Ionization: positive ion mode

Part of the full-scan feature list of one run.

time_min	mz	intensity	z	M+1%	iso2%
14.48	987.526	4.0e1	-	-	-
14.48	433.241	3.5e1	-	-	-
14.48	510.232	3.3e1	-	-	-
14.48	367.197	3.0e1	-	-	-
14.48	313.911	1.8e1	-	-	-
14.49	269.102	6.2e1	-	-	-
14.49	538.194	5.9e1	-	-	-
14.49	302.981	4.4e1	-	-	-
14.49	433.235	3.5e1	-	-	-
14.49	484.278	2.9e1	-	-	-
14.49	158.970	2.6e1	-	-	-
14.49	731.462	2.4e1	-	-	-
14.49	1024.457	1.8e1	-	-	-
14.49	1023.466	4.1e1	-	-	-
14.49	968.542	2.2e1	-	-	-
14.49	154.978	2.2e1	-	-	-
14.49	514.325	1.8e1	-	-	-
14.49	726.470	1.7e1	-	-	-
14.49	137.966	1.7e1	-	-	-
14.50	113.967	3.0e1	-	-	-
14.50	115.968	2.3e1	-	-	-
14.50	540.699	1.9e1	-	-	-
14.50	780.829	1.8e1	-	-	-
14.50	272.097	1.6e1	-	-	-
14.51	269.603	2.4e1	-	-	-
14.51	493.220	1.6e1	-	-	-
14.52	1021.463	7.1e1	-	-	-
14.52	312.266	6.3e1	-	-	-
14.52	512.233	4.6e1	-	-	-
14.52	947.524	3.3e1	-	-	-
14.52	291.111	1.9e1	-	-	-
14.53	270.603	5.2e1	-	-	-
14.53	497.314	3.7e1	-	-	-
14.53	300.979	3.2e1	-	-	-
14.53	503.228	2.6e1	2	50	-
14.53	773.545	2.6e1	-	-	-
14.53	142.993	1.9e1	-	-	-
14.53	1025.473	1.8e1	-	-	-
14.53	494.476	1.6e1	-	-	-
14.54	141.964	5.7e1	-	-	-
